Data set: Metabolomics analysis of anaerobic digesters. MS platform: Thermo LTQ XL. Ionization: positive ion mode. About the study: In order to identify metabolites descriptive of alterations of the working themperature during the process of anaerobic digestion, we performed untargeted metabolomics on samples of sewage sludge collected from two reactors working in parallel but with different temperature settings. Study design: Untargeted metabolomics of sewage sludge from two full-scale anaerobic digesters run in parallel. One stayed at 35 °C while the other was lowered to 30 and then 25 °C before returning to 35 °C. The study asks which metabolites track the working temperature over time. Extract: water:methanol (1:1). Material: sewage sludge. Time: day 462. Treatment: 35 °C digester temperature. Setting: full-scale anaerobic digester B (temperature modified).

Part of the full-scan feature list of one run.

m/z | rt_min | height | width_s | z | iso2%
431.272 | 8.33 | 1.3e4 | 21 | - | -
330.264 | 8.33 | 1.2e4 | 12 | - | -
522.842 | 8.33 | 9.1e3 | 5 | - | -
87.091 | 8.33 | 8.1e3 | 13 | - | -
501.333 | 8.33 | 8.0e3 | 6 | - | -
81.988 | 8.35 | 2.2e4 | 14 | - | -
499.778 | 8.36 | 1.5e4 | 13 | - | -
512.378 | 8.36 | 1.4e4 | 9 | - | -
188.070 | 8.36 | 1.2e4 | 13 | - | -
289.112 | 8.36 | 8.9e3 | 38 | - | -
126.127 | 8.38 | 1.1e4 | 15 | - | -
95.060 | 8.38 | 1.0e4 | 16 | - | -
101.069 | 8.38 | 8.3e3 | 6 | - | -
205.097 | 8.39 | 4.3e4 | 8 | - | -
463.302 | 8.39 | 1.1e4 | 69 | - | -
235.074 | 8.41 | 4.8e4 | 57 | - | -
489.313 | 8.41 | 3.0e4 | 16 | 2 | -
332.218 | 8.41 | 2.5e4 | 37 | - | -
382.029 | 8.41 | 8.6e3 | 5 | - | -
208.990 | 8.41 | 8.1e3 | 27 | - | -
182.031 | 8.41 | 7.8e3 | 25 | - | -
123.094 | 8.42 | 1.5e4 | 30 | - | -
453.285 | 8.44 | 1.5e4 | 13 | - | -
114.091 | 8.44 | 1.4e4 | 20 | - | -
64.015 | 8.45 | 3.5e5 | 9 | - | -
336.191 | 8.45 | 9.5e3 | 20 | - | -
61.047 | 8.45 | 9.0e3 | 10 | - | -
166.086 | 8.47 | 3.6e5 | 10 | 1 | -
533.339 | 8.47 | 2.3e4 | 5 | - | -
314.280 | 8.47 | 2.3e4 | 6 | - | -
346.233 | 8.47 | 1.6e4 | 25 | - | -
475.298 | 8.47 | 1.5e4 | 14 | - | -
485.764 | 8.47 | 9.5e3 | 17 | - | -
281.150 | 8.47 | 9.1e3 | 8 | - | -
609.176 | 8.47 | 9.0e3 | 20 | - | -
359.229 | 8.47 | 8.3e3 | 8 | - | -
325.073 | 8.48 | 2.3e4 | 15 | - | -
511.326 | 8.48 | 2.0e4 | 13 | 2 | -
249.126 | 8.48 | 2.0e4 | 11 | - | -
320.258 | 8.48 | 1.8e4 | 7 | - | -
286.123 | 8.48 | 1.5e4 | 12 | - | -
164.106 | 8.50 | 5.4e4 | 4 | - | -
286.107 | 8.50 | 2.4e4 | 17 | - | -
242.087 | 8.50 | 1.0e4 | 22 | - | -
98.975 | 8.50 | 8.8e3 | 15 | - | -
166.116 | 8.50 | 8.3e3 | 6 | - | -
286.099 | 8.50 | 7.9e3 | 9 | - | -
293.128 | 8.50 | 7.4e3 | 10 | - | -
64.015 | 8.51 | 3.4e5 | 4 | - | -
199.180 | 8.51 | 1.1e4 | 57 | - | -
207.159 | 8.53 | 1.4e4 | 13 | - | -
364.284 | 8.53 | 1.2e4 | 13 | - | -
256.964 | 8.53 | 9.2e3 | 18 | - | -
60.044 | 8.54 | 3.1e5 | 4 | - | -
348.289 | 8.54 | 3.6e4 | 9 | 1 | -
330.042 | 8.54 | 1.8e4 | 18 | - | -
266.157 | 8.54 | 1.7e4 | 41 | - | -
229.154 | 8.54 | 1.3e4 | 11 | - | -
345.170 | 8.54 | 7.9e3 | 8 | - | -
120.080 | 8.56 | 1.2e4 | 12 | - | -
109.076 | 8.56 | 1.2e4 | 17 | - | -
183.047 | 8.57 | 9.1e3 | 15 | - | -
158.153 | 8.57 | 8.9e3 | 23 | - | -
302.207 | 8.59 | 3.3e4 | 38 | - | -
117.113 | 8.59 | 3.2e4 | 10 | - | -
223.107 | 8.59 | 1.4e4 | 9 | - | -
507.775 | 8.59 | 8.8e3 | 11 | - | -
73.076 | 8.59 | 8.5e3 | 31 | - | -
533.841 | 8.62 | 1.6e4 | 10 | - | -
303.031 | 8.62 | 9.2e3 | 19 | - | -
253.118 | 8.63 | 1.3e4 | 11 | - | -
411.321 | 8.63 | 1.1e4 | 13 | - | -
204.995 | 8.65 | 2.3e4 | 50 | - | -
555.352 | 8.65 | 2.3e4 | 10 | 2 | -
497.311 | 8.65 | 1.4e4 | 12 | - | -
543.803 | 8.65 | 9.5e3 | 11 | - | -
398.002 | 8.65 | 8.6e3 | 13 | - | -
60.044 | 8.66 | 3.2e5 | 8 | - | -
130.097 | 8.66 | 1.3e4 | 10 | - | -
112.895 | 8.66 | 1.1e4 | 10 | - | -
60.349 | 8.66 | 9.8e3 | 19 | - | -
126.021 | 8.68 | 4.9e4 | 19 | - | -
158.996 | 8.68 | 3.1e4 | 32 | - | -
326.066 | 8.68 | 2.0e4 | 40 | - | -
143.048 | 8.68 | 1.6e4 | 16 | - | -
206.991 | 8.68 | 1.4e4 | 32 | - | -
316.223 | 8.69 | 3.4e4 | 15 | 1 | -
286.120 | 8.69 | 2.7e4 | 21 | - | -
98.975 | 8.69 | 8.5e3 | 5 | - | -
391.284 | 8.69 | 8.3e3 | 38 | - | -
60.044 | 8.71 | 3.1e5 | 6 | - | -
153.032 | 8.71 | 2.2e4 | 22 | - | -
309.095 | 8.71 | 1.1e4 | 6 | - | -
565.817 | 8.71 | 1.0e4 | 11 | - | -
124.095 | 8.72 | 1.7e4 | 6 | - | -
165.965 | 8.72 | 1.6e4 | 47 | - | -
96.921 | 8.72 | 1.4e4 | 19 | - | -
167.964 | 8.72 | 1.0e4 | 75 | - | -
86.096 | 8.74 | 5.6e4 | 20 | - | -
541.336 | 8.74 | 1.2e4 | 16 | - | -
297.991 | 8.74 | 1.2e4 | 36 | - | -
529.788 | 8.74 | 8.6e3 | 6 | - | -
163.968 | 8.75 | 2.8e4 | 75 | - | -
269.098 | 8.77 | 7.7e3 | 22 | - | -
242.087 | 8.77 | 7.6e3 | 24 | - | -
370.998 | 8.77 | 7.5e3 | 13 | - | -
81.987 | 8.78 | 2.5e4 | 26 | - | -
130.108 | 8.78 | 2.4e4 | 5 | - | -
217.154 | 8.80 | 9.6e4 | 10 | 1 | -
164.106 | 8.80 | 3.1e4 | 9 | - | -
577.365 | 8.80 | 1.4e4 | 19 | - | -
587.830 | 8.80 | 1.3e4 | 9 | - | -
309.098 | 8.80 | 1.3e4 | 30 | - | -
114.091 | 8.80 | 1.2e4 | 35 | - | -
345.213 | 8.80 | 8.8e3 | 14 | - | -
563.350 | 8.80 | 7.6e3 | 9 | - | -
60.044 | 8.81 | 3.3e5 | 10 | - | -
318.202 | 8.81 | 1.6e4 | 17 | - | -
373.244 | 8.81 | 1.6e4 | 22 | - | -
74.096 | 8.83 | 1.3e5 | 78 | - | -
577.369 | 8.83 | 8.3e3 | 10 | - | -
164.140 | 8.83 | 8.2e3 | 23 | - | -
164.107 | 8.84 | 3.5e4 | 13 | - | -
577.868 | 8.84 | 2.0e4 | 4 | - | -
260.044 | 8.84 | 1.0e4 | 22 | - | -
237.123 | 8.86 | 1.8e4 | 12 | - | -
164.118 | 8.86 | 8.5e3 | 14 | - | -
181.028 | 8.87 | 1.4e5 | 74 | - | -
112.895 | 8.87 | 1.2e4 | 7 | - | -
286.128 | 8.87 | 1.1e4 | 9 | - | -
129.102 | 8.87 | 1.0e4 | 14 | - | -
254.157 | 8.87 | 1.0e4 | 49 | - | -
104.992 | 8.89 | 2.1e4 | 10 | - | -
599.881 | 8.89 | 9.9e3 | 9 | - | -
59.067 | 8.89 | 9.2e3 | 29 | - | -
164.080 | 8.89 | 8.1e3 | 16 | - | -
286.099 | 8.90 | 1.3e4 | 13 | - | -
701.494 | 8.90 | 1.0e4 | 27 | - | -
187.036 | 8.90 | 1.0e4 | 11 | - | -
370.295 | 8.90 | 9.8e3 | 60 | - | -
96.921 | 8.90 | 8.9e3 | 17 | - | -
178.125 | 8.92 | 2.7e4 | 19 | - | -
288.117 | 8.92 | 1.8e4 | 31 | - | -
164.116 | 8.92 | 1.7e4 | 15 | - | -
182.031 | 8.92 | 9.4e3 | 25 | - | -
251.105 | 8.92 | 8.7e3 | 18 | - | -
165.115 | 8.92 | 8.5e3 | 11 | - | -
268.099 | 8.93 | 2.0e4 | 10 | - | -
208.991 | 8.93 | 8.2e3 | 9 | - | -
124.086 | 8.95 | 1.0e4 | 18 | - | -
150.094 | 8.95 | 9.1e3 | 28 | - | -
609.843 | 8.95 | 7.7e3 | 9 | - | -
105.042 | 8.96 | 1.4e4 | 68 | - | -
599.379 | 8.98 | 2.4e4 | 12 | - | -
288.191 | 8.98 | 2.4e4 | 20 | - | -
621.393 | 8.98 | 1.0e4 | 13 | - | -
164.119 | 8.98 | 7.7e3 | 13 | - | -
233.149 | 8.99 | 1.6e5 | 11 | 1 | -
390.299 | 8.99 | 1.3e4 | 7 | - | -
59.047 | 8.99 | 9.2e3 | 12 | - | -
139.050 | 8.99 | 7.5e3 | 12 | - | -
155.087 | 9.01 | 1.2e4 | 18 | - | -
60.057 | 9.01 | 1.0e4 | 19 | - | -
309.097 | 9.02 | 1.4e4 | 13 | - | -
60.349 | 9.02 | 9.3e3 | 14 | - | -
193.142 | 9.04 | 7.4e3 | 24 | - | -
182.081 | 9.05 | 4.7e4 | 11 | - | -
411.322 | 9.05 | 1.1e4 | 17 | - | -
162.148 | 9.05 | 9.9e3 | 7 | - | -
221.095 | 9.05 | 8.9e3 | 14 | - | -
208.990 | 9.05 | 7.8e3 | 26 | - | -
286.129 | 9.07 | 1.2e4 | 24 | - | -
392.315 | 9.07 | 1.1e4 | 12 | - | -
215.138 | 9.07 | 9.0e3 | 12 | - | -
286.120 | 9.08 | 3.1e4 | 19 | - | -
269.101 | 9.08 | 8.8e3 | 5 | - | -
204.995 | 9.10 | 1.9e4 | 21 | - | -
256.964 | 9.10 | 1.2e4 | 11 | - | -
286.098 | 9.10 | 8.6e3 | 13 | - | -
117.113 | 9.11 | 9.2e4 | 20 | - | -
180.978 | 9.11 | 4.3e4 | 61 | - | -
178.125 | 9.11 | 2.2e4 | 7 | - | -
124.095 | 9.11 | 1.2e4 | 21 | - | -
398.002 | 9.11 | 8.6e3 | 21 | - | -
158.996 | 9.13 | 6.1e4 | 23 | - | -
222.152 | 9.13 | 8.2e3 | 12 | - | -
165.109 | 9.14 | 7.6e4 | 7 | - | -
153.090 | 9.14 | 3.5e4 | 25 | - | -
222.005 | 9.14 | 2.2e4 | 35 | - | -
643.406 | 9.14 | 1.3e4 | 13 | - | -
324.061 | 9.14 | 7.6e3 | 12 | - | -
319.136 | 9.15 | 1.4e4 | 17 | - | -
268.098 | 9.17 | 2.5e4 | 9 | - | -
334.197 | 9.17 | 7.9e3 | 9 | - | -
203.139 | 9.18 | 2.1e5 | 8 | - | -
254.157 | 9.18 | 1.2e4 | 26 | - | -
60.349 | 9.18 | 1.0e4 | 18 | - | -
196.952 | 9.20 | 8.5e4 | 33 | - | -
150.058 | 9.20 | 6.0e4 | 13 | - | -
326.067 | 9.20 | 3.3e4 | 31 | - | -
